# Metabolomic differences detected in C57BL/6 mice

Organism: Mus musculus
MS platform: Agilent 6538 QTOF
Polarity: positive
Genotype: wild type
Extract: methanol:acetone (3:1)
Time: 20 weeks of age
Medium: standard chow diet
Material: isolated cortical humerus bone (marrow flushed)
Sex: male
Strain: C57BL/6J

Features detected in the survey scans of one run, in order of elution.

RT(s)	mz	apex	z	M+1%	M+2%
343	522.253	2.0e3	-	-	-
345	468.303	2.1e3	-	-	-
345	436.275	1.6e3	-	-	-
345	271.978	1.5e3	-	-	-
345	223.956	1.5e3	-	-	-
346	476.269	9.1e3	1	30	-
346	452.269	4.1e3	1	36	-
346	1033.617	2.0e3	1	83	-
346	274.087	1.4e3	-	-	-
348	240.095	7.1e3	-	-	-
348	213.154	4.3e3	-	-	-
348	651.526	3.3e3	1	50	-
348	227.000	3.2e3	-	-	-
348	305.154	2.9e3	-	-	-
348	931.515	2.5e3	-	-	-
348	498.247	2.1e3	-	-	-
348	578.256	1.8e3	-	-	-
349	887.554	4.7e3	1	64	-
349	933.530	3.6e3	1	77	-
349	471.243	1.8e3	-	-	-
350	909.534	1.3e4	1	56	-
350	310.016	5.5e3	-	-	-
350	351.161	2.3e3	-	-	-
350	925.506	2.2e3	1	68	-
350	935.552	1.9e3	-	-	-
350	321.971	1.7e3	-	-	-
350	474.252	1.4e3	-	-	-
352	169.983	4.8e3	-	-	-
352	981.511	2.9e3	1	46	-
352	228.002	2.1e3	-	-	-
352	943.477	2.0e3	-	-	-
352	653.543	1.8e3	-	-	-
352	325.990	1.8e3	-	-	-
352	941.470	1.7e3	1	76	-
353	965.538	7.0e3	1	49	25
353	900.539	6.8e3	1	62	-
353	502.751	5.3e3	-	-	-
353	288.032	5.2e3	-	-	-
353	491.786	4.8e3	2	36	-
353	440.308	2.6e3	-	-	-
353	505.797	2.4e3	-	-	-
353	932.515	1.9e3	-	-	-
353	332.091	1.6e3	-	-	-
354	495.262	5.6e3	-	-	-
354	876.540	5.2e3	1	56	-
354	916.511	2.7e3	1	58	-
354	214.003	2.4e3	-	-	-
354	885.535	2.2e3	-	-	-
354	603.523	2.1e3	-	-	-
354	151.126	1.9e3	-	-	-
354	319.971	1.5e3	-	-	-
354	114.955	1.5e3	-	-	-
356	206.020	5.9e3	-	-	-
356	236.038	3.6e3	-	-	-
356	972.483	1.9e3	-	-	-
356	892.525	1.9e3	-	-	-
356	903.558	1.7e3	-	-	-
357	924.482	3.0e3	1	86	-
357	112.046	2.4e3	-	-	-
357	369.245	1.9e3	-	-	-
357	218.041	1.6e3	-	-	-
357	937.511	1.5e3	-	-	-
358	506.353	1.1e4	1	25	-
358	502.323	8.2e3	1	40	-
358	872.543	8.2e3	-	-	-
358	868.514	7.6e3	1	60	-
358	166.128	6.7e3	-	-	-
358	444.756	6.3e3	2	44	-
358	870.524	5.9e3	1	52	-
358	860.602	4.2e3	-	-	-
358	550.318	4.0e3	-	-	-
358	848.034	3.9e3	3	122	-
358	445.754	3.9e3	-	-	-
358	180.100	3.8e3	-	-	-
358	443.745	3.6e3	-	-	-
358	442.742	3.5e3	2	71	-
358	926.489	3.4e3	-	-	-
358	146.093	3.2e3	-	-	-
358	922.458	3.0e3	-	-	-
358	912.508	2.8e3	-	-	-
358	874.548	2.6e3	-	-	-
358	862.617	2.5e3	-	-	-
358	846.023	2.4e3	-	-	-
358	849.370	2.4e3	-	-	-
358	920.456	2.4e3	-	-	-
358	971.477	1.8e3	-	-	-
358	135.102	1.7e3	-	-	-
360	385.165	1.1e4	1	25	-
360	818.591	1.1e4	1	51	-
360	835.021	9.9e3	1	56	-
360	848.540	6.5e3	1	65	68
360	842.555	5.0e3	1	66	-
360	902.473	4.5e3	1	54	56
360	767.571	3.0e3	-	-	-
360	908.488	2.7e3	-	-	-
360	930.487	2.3e3	-	-	-
360	944.459	2.2e3	-	-	-
360	422.753	2.2e3	-	-	-
360	840.559	2.2e3	-	-	-
360	946.464	2.0e3	-	-	-
